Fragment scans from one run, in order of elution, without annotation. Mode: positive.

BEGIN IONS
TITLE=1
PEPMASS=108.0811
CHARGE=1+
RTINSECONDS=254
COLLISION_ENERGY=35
108.0812 999
67.0548 9
END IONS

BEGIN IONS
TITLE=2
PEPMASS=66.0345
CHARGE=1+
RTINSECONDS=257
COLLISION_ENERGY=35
66.0346 999
57.4999 28
50.1951 31
END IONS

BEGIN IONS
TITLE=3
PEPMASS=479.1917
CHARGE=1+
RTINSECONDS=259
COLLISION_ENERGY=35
280.9547 29
252.2680 31
226.9413 42
212.0952 999
116.0478 25
90.0919 37
85.0434 25
58.0304 30
END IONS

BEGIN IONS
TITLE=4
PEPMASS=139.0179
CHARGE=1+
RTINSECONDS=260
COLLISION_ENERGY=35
121.0397 999
111.0922 381
111.0556 477
99.9101 341
79.9035 284
56.9656 924
END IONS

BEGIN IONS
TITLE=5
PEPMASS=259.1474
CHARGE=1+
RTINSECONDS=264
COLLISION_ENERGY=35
241.1588 156
231.1743 194
221.7962 128
221.0190 105
217.1591 534
215.7623 153
215.7497 999
205.2471 125
203.1799 157
189.1279 152
171.1168 154
116.8512 118
104.9542 107
88.0226 107
87.8915 103
57.0706 109
END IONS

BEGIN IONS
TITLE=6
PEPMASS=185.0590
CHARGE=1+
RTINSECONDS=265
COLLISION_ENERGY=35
168.0325 224
154.1845 116
126.0221 999
107.0858 111
END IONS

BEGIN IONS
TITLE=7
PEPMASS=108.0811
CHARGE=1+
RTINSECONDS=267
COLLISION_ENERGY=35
108.0812 999
103.9506 8
91.0548 9
63.0000 8
END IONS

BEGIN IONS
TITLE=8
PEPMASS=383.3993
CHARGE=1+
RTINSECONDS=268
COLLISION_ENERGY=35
369.1357 113
320.1597 127
313.1752 212
274.8821 131
272.9869 163
234.0775 243
227.9710 139
218.8588 251
218.8458 514
205.0449 125
193.8514 118
193.1337 999
144.9931 162
130.8486 121
126.9543 110
106.0017 116
90.0671 119
80.8885 110
END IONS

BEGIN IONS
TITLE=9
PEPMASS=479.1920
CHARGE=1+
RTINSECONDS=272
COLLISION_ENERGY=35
267.1329 23
212.0952 999
211.9963 21
90.0919 44
72.0815 20
END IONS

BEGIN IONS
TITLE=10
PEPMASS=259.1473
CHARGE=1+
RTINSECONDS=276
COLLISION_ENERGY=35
231.1742 185
229.1745 105
217.1586 369
215.7511 999
209.9618 94
205.2185 91
189.1640 179
183.1015 83
75.9008 81
70.9809 90
70.9232 91
END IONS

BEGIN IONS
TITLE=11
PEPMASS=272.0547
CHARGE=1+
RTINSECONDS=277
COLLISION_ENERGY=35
256.0688 93
254.2483 185
250.2513 96
249.0391 407
231.0283 268
226.0231 999
208.9214 90
208.0124 292
150.0326 78
75.1025 90
64.9571 88
64.9152 89
62.0608 79
57.0706 102
END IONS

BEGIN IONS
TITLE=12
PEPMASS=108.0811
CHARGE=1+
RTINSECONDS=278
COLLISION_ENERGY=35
108.0811 999
92.7375 10
76.9268 8
END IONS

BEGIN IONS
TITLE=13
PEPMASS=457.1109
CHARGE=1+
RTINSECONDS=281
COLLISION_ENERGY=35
290.0862 75
268.1037 676
226.9376 63
226.0226 114
214.8593 49
136.0618 999
84.8949 47
63.0745 43
62.9341 40
END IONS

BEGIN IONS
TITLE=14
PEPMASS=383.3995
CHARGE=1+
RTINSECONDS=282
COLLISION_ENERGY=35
365.2086 198
313.1763 294
244.1120 207
234.0773 433
193.1337 999
186.0081 142
107.0863 121
104.1165 114
73.8946 133
60.0818 140
57.9820 105
END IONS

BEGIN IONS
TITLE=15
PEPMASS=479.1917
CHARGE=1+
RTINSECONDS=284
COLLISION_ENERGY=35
217.8894 39
217.8757 32
212.0952 999
211.9965 35
90.0918 43
72.0814 26
END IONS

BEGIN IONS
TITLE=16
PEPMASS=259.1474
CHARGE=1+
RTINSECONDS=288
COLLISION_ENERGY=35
241.1596 380
231.9073 301
231.1735 703
219.2365 999
219.2231 623
218.9578 344
217.1589 992
213.1633 289
203.1068 399
189.1272 377
180.9917 300
175.1119 369
173.1329 424
171.1168 333
167.1577 302
157.1017 339
133.1015 436
121.1013 333
115.8398 322
97.8647 348
92.0486 279
83.9544 325
83.9450 298
59.9662 336
57.0706 434
END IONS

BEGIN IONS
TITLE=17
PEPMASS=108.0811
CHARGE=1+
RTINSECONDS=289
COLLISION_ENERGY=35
108.0812 999
70.0219 7
67.0549 9
END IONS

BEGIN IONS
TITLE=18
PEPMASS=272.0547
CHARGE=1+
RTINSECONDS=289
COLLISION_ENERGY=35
272.0544 178
254.2475 172
249.0391 423
241.9494 70
231.0285 284
226.0230 999
218.9281 323
208.0128 335
190.7900 69
177.8766 79
136.0617 146
126.8892 66
112.0428 78
95.0708 71
58.0716 70
57.0707 100
END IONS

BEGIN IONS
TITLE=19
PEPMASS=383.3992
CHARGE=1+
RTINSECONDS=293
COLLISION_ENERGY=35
380.4613 139
365.2068 242
313.1754 326
303.1394 124
244.1115 370
222.0431 369
193.1335 999
187.8616 116
173.0282 108
145.0855 145
64.9479 101
50.9824 131
END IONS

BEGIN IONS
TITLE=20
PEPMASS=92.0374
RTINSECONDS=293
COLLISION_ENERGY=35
92.0374 129
84.1200 62
65.0267 207
52.0190 999
END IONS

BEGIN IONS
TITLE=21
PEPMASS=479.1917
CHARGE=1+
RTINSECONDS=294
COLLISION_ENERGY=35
215.7529 23
212.0952 999
90.0919 39
END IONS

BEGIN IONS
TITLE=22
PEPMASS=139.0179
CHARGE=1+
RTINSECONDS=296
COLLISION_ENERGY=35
121.0399 785
111.0920 430
107.0381 234
96.9519 262
92.1023 243
77.0167 293
70.9909 276
61.0423 248
56.9656 999
END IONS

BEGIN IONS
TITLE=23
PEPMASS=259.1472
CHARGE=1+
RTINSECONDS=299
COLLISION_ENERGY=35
241.1605 394
234.1241 440
231.1743 712
219.2371 889
219.2247 681
217.1589 999
213.1641 369
175.1121 513
173.1325 514
171.1170 442
133.1013 530
77.0920 350
77.0774 340
76.9981 285
67.9188 368
57.0707 363
END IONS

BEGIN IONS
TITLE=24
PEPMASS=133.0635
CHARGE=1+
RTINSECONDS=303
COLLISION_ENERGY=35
133.0634 871
93.1148 842
88.0221 999
57.0437 663
END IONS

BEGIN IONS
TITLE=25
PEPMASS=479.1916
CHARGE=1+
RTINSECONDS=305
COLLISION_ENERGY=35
212.0951 999
123.0113 32
90.0919 50
END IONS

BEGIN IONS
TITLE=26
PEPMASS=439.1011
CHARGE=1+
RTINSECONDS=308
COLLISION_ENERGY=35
439.1014 999
421.0912 136
399.1888 40
396.0955 107
359.1345 53
356.8799 42
353.0108 43
341.1248 135
250.0514 83
243.0876 104
226.9308 63
143.1243 63
125.1430 37
98.9847 43
96.9111 42
86.9911 38
81.0341 95
END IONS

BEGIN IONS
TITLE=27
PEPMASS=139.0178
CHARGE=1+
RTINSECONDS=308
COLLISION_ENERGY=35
121.0398 992
111.0922 391
111.0557 518
56.9655 999
END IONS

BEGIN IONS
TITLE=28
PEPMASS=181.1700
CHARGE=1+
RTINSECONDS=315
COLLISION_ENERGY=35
181.1699 999
176.0265 72
164.0465 65
153.0095 141
134.9990 133
120.0442 70
68.0987 70
END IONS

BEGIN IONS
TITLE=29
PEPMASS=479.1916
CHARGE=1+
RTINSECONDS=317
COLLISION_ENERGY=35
301.9980 54
289.8101 30
220.0665 29
219.2144 26
215.7505 254
212.0952 999
123.0114 37
96.8826 24
90.0919 62
76.0737 25
67.8872 33
END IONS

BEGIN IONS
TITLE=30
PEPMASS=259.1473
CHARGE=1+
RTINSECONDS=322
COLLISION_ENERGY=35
231.1745 247
218.1122 999
217.1585 547
213.1637 250
203.1062 198
189.1634 233
189.1270 182
175.1115 265
171.1168 265
161.0964 169
133.1009 254
125.8352 178
77.0850 172
57.0707 197
53.0587 186
END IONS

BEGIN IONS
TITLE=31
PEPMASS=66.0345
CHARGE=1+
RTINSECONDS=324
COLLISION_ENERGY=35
66.0346 999
62.6591 31
END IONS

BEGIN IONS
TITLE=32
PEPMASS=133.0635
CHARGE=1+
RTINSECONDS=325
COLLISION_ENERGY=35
90.0701 817
73.8846 786
64.9262 793
60.9822 999
60.9411 823
58.9666 867
END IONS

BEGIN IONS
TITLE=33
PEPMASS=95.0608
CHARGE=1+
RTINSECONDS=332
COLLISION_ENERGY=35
95.0609 999
89.1253 49
73.9242 50
72.0286 332
70.8778 48
68.0502 109
67.0550 86
54.0346 223
53.9983 109
END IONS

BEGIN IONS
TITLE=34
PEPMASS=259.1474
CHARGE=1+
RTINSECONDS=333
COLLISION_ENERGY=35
241.1602 612
234.0471 413
231.1751 508
220.9353 987
217.1589 999
189.1638 504
189.1273 431
175.1120 348
171.1175 415
138.9635 365
87.9910 373
57.0707 465
55.0456 320
END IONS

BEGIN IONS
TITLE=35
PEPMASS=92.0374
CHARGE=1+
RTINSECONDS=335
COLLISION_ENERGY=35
92.0374 95
73.9709 81
73.9458 77
73.9086 81
70.9352 78
68.0031 86
65.0267 198
56.0464 77
52.0190 999
END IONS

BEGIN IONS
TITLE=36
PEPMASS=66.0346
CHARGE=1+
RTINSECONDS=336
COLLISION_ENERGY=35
66.0346 999
62.7014 35
60.2935 35
57.4138 30
53.1564 28
51.0291 30
END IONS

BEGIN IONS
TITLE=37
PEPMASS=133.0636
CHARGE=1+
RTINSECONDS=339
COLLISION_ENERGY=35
87.0924 874
82.9168 811
76.0755 882
74.8862 824
74.0356 999
70.9923 925
END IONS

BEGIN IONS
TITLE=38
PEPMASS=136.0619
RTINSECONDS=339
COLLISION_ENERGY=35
136.0618 999
121.0890 47
END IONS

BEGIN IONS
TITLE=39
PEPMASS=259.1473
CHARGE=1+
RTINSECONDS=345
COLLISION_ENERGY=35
256.2862 337
231.1749 631
221.0206 315
217.1588 999
189.1279 367
175.1122 500
133.1013 555
125.0199 362
121.1016 359
108.8493 320
106.8498 325
81.0184 351
END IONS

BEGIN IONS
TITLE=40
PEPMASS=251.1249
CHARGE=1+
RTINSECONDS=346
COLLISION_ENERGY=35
241.9874 50
126.0663 999
END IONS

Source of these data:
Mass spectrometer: Q Exactive
Sample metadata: run type: standard; method: HILIC positive mode DDA; material: standard mix of compounds in water; sample source: Standards; chromatography: HILIC; SeQuant ZIC- pHILIC (150 x 2.1mm,5um)
Dataset: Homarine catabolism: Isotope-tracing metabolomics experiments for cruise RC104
